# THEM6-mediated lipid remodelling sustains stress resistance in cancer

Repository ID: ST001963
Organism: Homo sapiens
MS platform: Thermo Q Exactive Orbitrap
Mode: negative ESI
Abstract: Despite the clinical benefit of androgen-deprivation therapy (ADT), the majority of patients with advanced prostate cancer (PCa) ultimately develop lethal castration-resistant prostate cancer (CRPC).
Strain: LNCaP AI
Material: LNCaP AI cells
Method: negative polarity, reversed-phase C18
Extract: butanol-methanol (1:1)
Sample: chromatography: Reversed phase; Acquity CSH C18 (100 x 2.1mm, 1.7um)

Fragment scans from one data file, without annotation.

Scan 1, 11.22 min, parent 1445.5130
peaks:
- [122.994, 0.20]
- [168.143, 0.20]
- [216.929, 0.30]
- [300.867, 0.77]
- [318.877, 1.00]
- [336.889, 0.90]
- [1097.094, 0.26]

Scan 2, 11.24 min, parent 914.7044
peaks:
- [75.981, 0.16]
- [78.959, 0.32]
- [81.026, 0.21]
- [96.970, 0.86]
- [171.927, 0.21]
- [281.249, 1.00]
- [365.344, 0.36]
- [496.488, 0.22]
- [577.375, 0.23]
- [602.762, 0.24]

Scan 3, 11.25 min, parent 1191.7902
peaks:
- [96.970, 0.30]
- [152.996, 1.00]
- [154.959, 0.16]
- [281.249, 0.78]
- [435.252, 0.39]
- [569.196, 0.21]
- [1191.792, 0.41]

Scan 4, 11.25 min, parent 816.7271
peaks:
- [72.975, 0.84]
- [130.161, 0.70]
- [247.970, 0.78]
- [410.144, 1.00]
- [432.157, 0.83]
- [450.934, 0.80]
- [673.585, 0.99]

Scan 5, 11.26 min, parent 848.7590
peaks:
- [96.969, 0.21]
- [194.947, 0.20]
- [216.169, 0.13]
- [420.820, 0.16]
- [438.832, 0.20]
- [456.843, 1.00]
- [512.815, 0.14]
- [838.901, 0.17]

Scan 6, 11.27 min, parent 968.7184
peaks:
- [74.065, 0.23]
- [79.049, 0.24]
- [96.970, 0.37]
- [194.947, 0.40]
- [243.854, 0.23]
- [246.723, 0.29]
- [478.827, 0.38]
- [576.808, 1.00]
- [925.553, 0.30]

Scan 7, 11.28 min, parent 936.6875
peaks:
- [138.056, 0.82]
- [185.830, 0.88]
- [219.120, 0.82]
- [244.725, 0.83]
- [471.874, 0.80]
- [633.757, 0.83]
- [676.895, 0.92]
- [750.011, 0.82]
- [766.678, 1.00]
- [901.641, 0.89]

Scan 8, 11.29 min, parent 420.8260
peaks:
- [80.965, 1.00]
- [159.011, 0.53]
- [311.969, 0.61]
- [322.890, 0.53]

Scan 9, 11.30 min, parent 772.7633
peaks:
- [78.959, 0.13]
- [96.970, 0.49]
- [176.936, 0.15]
- [318.880, 0.12]
- [424.797, 0.55]
- [442.809, 1.00]
- [460.821, 0.80]
- [478.831, 0.70]
- [558.796, 0.21]
- [576.811, 0.14]

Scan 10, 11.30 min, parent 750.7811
peaks:
- [96.970, 0.35]
- [176.936, 0.23]
- [194.946, 0.32]
- [216.929, 0.11]
- [318.876, 0.12]
- [336.889, 0.06]
- [402.814, 0.09]
- [420.824, 0.54]
- [438.836, 0.38]
- [456.847, 1.00]

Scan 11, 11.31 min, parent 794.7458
peaks:
- [96.969, 0.93]
- [176.936, 0.57]
- [464.789, 0.69]
- [482.806, 0.53]
- [526.745, 1.00]
- [544.760, 0.82]
- [562.766, 0.68]
- [580.777, 0.57]
- [614.581, 0.57]
- [722.800, 0.52]

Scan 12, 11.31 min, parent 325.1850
peaks:
- [85.947, 0.01]
- [161.102, 0.01]
- [183.012, 0.01]
- [325.185, 1.00]

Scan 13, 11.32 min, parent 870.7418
peaks:
- [96.970, 0.43]
- [176.936, 0.34]
- [194.947, 0.40]
- [310.122, 0.39]
- [442.806, 0.63]
- [460.818, 0.61]
- [478.830, 0.62]
- [541.902, 0.28]
- [576.804, 1.00]
- [701.912, 0.30]

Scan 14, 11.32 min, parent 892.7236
peaks:
- [91.073, 0.21]
- [266.745, 0.19]
- [296.729, 0.22]
- [398.751, 0.19]
- [543.825, 0.23]
- [544.753, 1.00]
- [580.779, 0.32]
- [598.785, 0.37]
- [647.987, 0.22]
- [666.907, 0.20]

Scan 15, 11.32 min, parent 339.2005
peaks:
- [54.978, 0.02]
- [209.187, 0.03]
- [253.204, 0.02]
- [315.799, 0.03]
- [339.200, 1.00]

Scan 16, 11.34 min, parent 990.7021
peaks:
- [96.970, 0.85]
- [110.002, 0.50]
- [225.180, 0.52]
- [355.165, 0.58]
- [438.779, 0.59]
- [544.757, 0.82]
- [598.787, 1.00]
- [631.841, 0.58]
- [726.862, 0.70]

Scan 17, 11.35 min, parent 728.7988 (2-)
peaks:
- [176.937, 0.14]
- [194.946, 0.19]
- [318.878, 0.20]
- [336.889, 1.00]
- [434.864, 0.79]
- [540.782, 0.13]
- [574.528, 0.13]
- [576.800, 0.17]
- [751.639, 0.12]
- [1040.925, 0.13]

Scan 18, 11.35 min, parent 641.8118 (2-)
peaks:
- [96.970, 0.87]
- [176.936, 0.72]
- [194.947, 1.00]
- [216.929, 0.44]
- [314.905, 0.15]
- [544.754, 0.19]
- [576.803, 0.23]
- [580.782, 0.39]
- [598.786, 0.64]
- [696.768, 0.65]

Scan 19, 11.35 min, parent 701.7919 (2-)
peaks:
- [96.970, 0.69]
- [105.110, 0.11]
- [176.936, 0.60]
- [194.947, 1.00]
- [454.624, 0.12]
- [620.770, 0.18]
- [642.828, 0.11]
- [718.749, 0.89]
- [720.717, 0.16]
- [825.388, 0.13]

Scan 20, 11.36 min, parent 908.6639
peaks:
- [78.959, 0.33]
- [96.970, 1.00]
- [176.937, 0.01]
- [194.947, 0.02]
- [436.215, 0.01]
- [536.680, 0.01]
- [596.739, 0.01]
- [614.758, 0.01]
- [742.899, 0.01]
- [787.235, 0.01]

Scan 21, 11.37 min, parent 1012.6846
peaks:
- [80.025, 0.45]
- [96.970, 0.50]
- [98.111, 0.44]
- [99.860, 0.49]
- [116.920, 0.51]
- [462.167, 0.60]
- [498.958, 0.53]
- [566.738, 0.89]
- [584.747, 1.00]
- [763.237, 0.58]

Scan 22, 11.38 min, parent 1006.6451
peaks:
- [78.959, 0.36]
- [96.970, 1.00]
- [97.989, 0.05]
- [176.936, 0.38]
- [194.946, 0.31]
- [199.857, 0.05]
- [557.591, 0.06]
- [725.889, 0.06]

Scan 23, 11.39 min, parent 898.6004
peaks:
- [96.970, 0.08]
- [220.836, 0.06]
- [237.106, 0.06]
- [281.249, 1.00]
- [339.326, 0.33]
- [367.358, 0.13]
- [503.354, 0.06]
- [540.634, 0.07]
- [769.948, 0.06]
- [800.624, 0.27]

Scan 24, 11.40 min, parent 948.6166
peaks:
- [71.987, 0.05]
- [85.038, 0.05]
- [96.970, 0.09]
- [201.228, 0.05]
- [267.916, 0.06]
- [303.234, 1.00]
- [367.358, 0.40]
- [425.392, 0.07]
- [564.402, 0.09]
- [850.639, 0.47]

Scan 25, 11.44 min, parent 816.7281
peaks:
- [60.064, 0.58]
- [96.970, 0.73]
- [566.734, 0.95]
- [584.748, 1.00]
- [779.771, 0.85]

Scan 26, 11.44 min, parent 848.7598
peaks:
- [96.970, 0.26]
- [194.947, 0.35]
- [232.150, 0.19]
- [275.318, 0.18]
- [284.998, 0.21]
- [318.167, 0.18]
- [336.890, 0.20]
- [374.410, 0.17]
- [420.825, 0.26]
- [456.844, 1.00]

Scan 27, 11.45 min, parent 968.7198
peaks:
- [96.970, 0.52]
- [176.936, 0.46]
- [194.947, 0.38]
- [255.022, 0.28]
- [442.813, 0.43]
- [460.822, 0.37]
- [478.827, 0.48]
- [576.805, 1.00]
- [579.584, 0.35]
- [747.277, 0.31]

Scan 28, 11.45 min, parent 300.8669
peaks:
- [861.239, 0.63]
- [1066.324, 0.66]
- [1309.385, 0.64]
- [1447.937, 0.70]
- [1608.695, 0.61]
- [1855.662, 0.74]
- [2313.281, 0.77]
- [2711.240, 0.72]
- [3482.950, 0.86]
- [4510.458, 1.00]

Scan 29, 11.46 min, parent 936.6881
peaks:
- [84.864, 0.53]
- [85.952, 0.58]
- [96.970, 0.99]
- [120.161, 0.56]
- [188.169, 0.60]
- [704.716, 1.00]

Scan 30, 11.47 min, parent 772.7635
peaks:
- [96.970, 0.41]
- [194.947, 0.11]
- [318.875, 0.11]
- [424.797, 0.48]
- [442.807, 1.00]
- [460.820, 0.74]
- [478.828, 0.88]
- [540.786, 0.12]
- [576.802, 0.34]
- [742.845, 0.11]

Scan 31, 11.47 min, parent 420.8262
peaks:
- [55.029, 0.14]
- [55.898, 0.16]
- [71.040, 0.15]
- [80.965, 1.00]
- [91.047, 0.19]
- [312.047, 0.24]

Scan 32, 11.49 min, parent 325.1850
peaks:
- [183.013, 0.02]
- [194.142, 0.01]
- [325.184, 1.00]

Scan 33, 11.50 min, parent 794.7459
peaks:
- [96.970, 1.00]
- [125.872, 0.25]
- [194.946, 0.30]
- [464.790, 0.49]
- [526.743, 0.49]
- [544.759, 0.50]
- [562.766, 0.32]
- [580.770, 0.30]

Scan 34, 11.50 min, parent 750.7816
peaks:
- [96.970, 0.34]
- [176.937, 0.23]
- [194.947, 0.29]
- [216.929, 0.33]
- [318.876, 0.14]
- [336.889, 0.22]
- [402.816, 0.09]
- [420.826, 0.41]
- [438.836, 0.53]
- [456.848, 1.00]

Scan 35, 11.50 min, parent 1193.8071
peaks:
- [152.996, 1.00]
- [188.216, 0.08]
- [281.249, 0.29]
- [283.265, 0.35]
- [291.951, 0.09]
- [419.255, 0.08]
- [435.252, 0.09]
- [701.519, 0.12]
- [851.133, 0.10]
- [1193.806, 0.29]

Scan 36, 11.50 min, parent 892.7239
peaks:
- [69.980, 0.24]
- [96.970, 0.92]
- [265.876, 0.25]
- [353.830, 0.29]
- [464.799, 0.25]
- [526.741, 0.46]
- [544.756, 1.00]
- [580.774, 0.40]
- [598.791, 0.92]

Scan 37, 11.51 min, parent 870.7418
peaks:
- [91.085, 0.23]
- [96.969, 0.46]
- [176.936, 0.31]
- [194.947, 0.40]
- [319.870, 0.24]
- [442.805, 0.38]
- [460.819, 0.86]
- [478.828, 1.00]
- [549.811, 0.23]
- [576.806, 0.48]

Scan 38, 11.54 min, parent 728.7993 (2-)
peaks:
- [107.905, 0.12]
- [176.936, 0.17]
- [194.947, 0.79]
- [203.719, 0.12]
- [318.876, 0.41]
- [336.887, 1.00]
- [434.866, 0.46]
- [576.807, 0.49]
- [817.860, 0.11]
- [1214.632, 0.11]

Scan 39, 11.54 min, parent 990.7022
peaks:
- [96.969, 0.64]
- [102.136, 0.32]
- [233.981, 0.29]
- [328.946, 0.29]
- [544.759, 0.37]
- [580.778, 0.43]
- [587.785, 0.30]
- [598.788, 1.00]
- [696.768, 0.34]
- [787.006, 0.31]

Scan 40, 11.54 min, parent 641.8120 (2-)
peaks:
- [96.970, 0.61]
- [176.936, 0.39]
- [194.946, 1.00]
- [216.930, 0.24]
- [220.599, 0.08]
- [544.754, 0.09]
- [562.769, 0.11]
- [580.775, 0.24]
- [598.787, 0.51]
- [696.765, 0.39]

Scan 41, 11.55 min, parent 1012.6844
peaks:
- [78.958, 0.83]
- [96.969, 0.78]
- [119.129, 0.93]
- [161.192, 0.78]
- [541.697, 0.83]
- [664.725, 1.00]
- [781.359, 0.86]
- [781.896, 0.84]

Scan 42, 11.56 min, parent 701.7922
peaks:
- [96.970, 0.96]
- [145.912, 0.19]
- [176.936, 0.97]
- [194.947, 1.00]
- [216.928, 0.25]
- [241.859, 0.20]
- [291.765, 0.19]
- [402.095, 0.19]
- [546.063, 0.21]

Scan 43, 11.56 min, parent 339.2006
peaks:
- [53.915, 0.03]
- [183.012, 0.03]
- [218.934, 0.03]
- [236.221, 0.03]
- [268.826, 0.03]
- [302.875, 0.03]
- [339.200, 1.00]

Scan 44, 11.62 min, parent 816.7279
peaks:
- [96.970, 0.62]
- [365.822, 0.87]
- [509.102, 0.57]
- [566.736, 1.00]

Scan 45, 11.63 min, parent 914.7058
peaks:
- [96.969, 0.96]
- [232.045, 0.51]
- [281.273, 0.51]
- [566.737, 1.00]
- [620.767, 0.68]
- [741.513, 0.52]
- [863.503, 0.59]

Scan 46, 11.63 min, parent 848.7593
peaks:
- [90.952, 0.15]
- [96.040, 0.18]
- [96.970, 0.31]
- [194.947, 0.60]
- [215.942, 0.18]
- [420.824, 0.22]
- [438.834, 0.20]
- [456.847, 1.00]
- [611.938, 0.16]
- [631.087, 0.19]

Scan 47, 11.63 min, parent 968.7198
peaks:
- [96.970, 0.66]
- [165.999, 0.20]
- [194.948, 0.26]
- [442.806, 0.16]
- [505.125, 0.18]
- [523.453, 0.18]
- [548.105, 0.16]
- [563.799, 0.18]
- [576.808, 1.00]
- [791.462, 0.20]

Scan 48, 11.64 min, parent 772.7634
peaks:
- [72.931, 0.10]
- [83.090, 0.09]
- [96.969, 0.22]
- [176.936, 0.22]
- [194.946, 0.15]
- [424.795, 0.38]
- [442.809, 1.00]
- [460.818, 0.68]
- [478.826, 0.71]
- [576.809, 0.20]

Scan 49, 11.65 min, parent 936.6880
peaks:
- [67.948, 0.58]
- [78.959, 0.84]
- [96.970, 1.00]
- [160.162, 0.55]
- [364.795, 0.69]
- [427.701, 0.56]
- [809.794, 0.61]

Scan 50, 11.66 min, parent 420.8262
peaks:
- [72.888, 0.20]
- [80.965, 1.00]
- [156.836, 0.22]
- [242.269, 0.24]
- [286.316, 0.21]

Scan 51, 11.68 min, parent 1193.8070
peaks:
- [96.970, 0.18]
- [152.996, 1.00]
- [281.249, 0.64]
- [283.265, 0.76]
- [435.252, 0.26]
- [548.968, 0.13]
- [651.135, 0.14]
- [701.515, 0.18]
- [981.392, 0.13]
- [1193.803, 0.50]

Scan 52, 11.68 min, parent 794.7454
peaks:
- [96.969, 1.00]
- [185.840, 0.22]
- [216.929, 0.24]
- [273.321, 0.25]
- [394.959, 0.28]
- [526.744, 0.99]
- [540.995, 0.23]
- [544.755, 0.97]
- [562.767, 0.39]
- [580.776, 0.42]

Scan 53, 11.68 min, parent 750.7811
peaks:
- [96.969, 0.43]
- [176.936, 0.36]
- [194.947, 0.42]
- [198.918, 0.12]
- [216.929, 0.25]
- [336.887, 0.22]
- [402.814, 0.23]
- [420.827, 0.53]
- [438.837, 0.48]
- [456.847, 1.00]

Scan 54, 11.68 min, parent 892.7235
peaks:
- [78.959, 0.23]
- [96.970, 0.55]
- [221.024, 0.25]
- [231.940, 0.27]
- [438.719, 0.31]
- [544.754, 0.50]
- [562.767, 0.47]
- [580.780, 0.58]
- [588.144, 0.29]
- [598.789, 1.00]

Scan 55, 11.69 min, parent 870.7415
peaks:
- [96.970, 1.00]
- [194.948, 0.37]
- [404.848, 0.27]
- [442.808, 0.48]
- [460.818, 0.61]
- [478.827, 0.48]
- [558.798, 0.33]
- [576.805, 0.43]
- [649.247, 0.30]
- [837.592, 0.29]

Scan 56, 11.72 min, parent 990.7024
peaks:
- [96.969, 0.52]
- [300.060, 0.48]
- [450.327, 0.46]
- [541.790, 0.56]
- [541.890, 0.60]
- [544.756, 0.80]
- [580.777, 0.77]
- [598.789, 1.00]
- [696.760, 0.66]

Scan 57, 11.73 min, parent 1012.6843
peaks:
- [91.058, 0.75]
- [194.946, 1.00]
- [384.755, 0.53]
- [410.012, 0.58]
- [544.891, 0.65]
- [602.765, 0.62]
- [753.436, 0.59]

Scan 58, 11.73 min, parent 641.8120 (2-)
peaks:
- [96.970, 0.71]
- [176.936, 0.51]
- [194.946, 1.00]
- [216.930, 0.12]
- [526.746, 0.08]
- [544.757, 0.45]
- [562.764, 0.30]
- [580.778, 0.27]
- [598.782, 0.52]
- [696.764, 0.52]

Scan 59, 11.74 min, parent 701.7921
peaks:
- [62.914, 0.12]
- [91.035, 0.13]
- [96.970, 1.00]
- [176.936, 0.29]
- [194.946, 0.29]
- [257.735, 0.12]
- [451.181, 0.15]
- [458.944, 0.14]
- [541.865, 0.13]
- [638.653, 0.14]

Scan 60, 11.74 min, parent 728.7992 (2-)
peaks:
- [176.936, 0.13]
- [194.947, 0.38]
- [318.878, 0.27]
- [336.889, 1.00]
- [434.863, 0.39]
- [572.557, 0.10]
- [576.802, 0.18]
- [674.786, 0.10]
- [869.285, 0.08]
- [1421.307, 0.09]
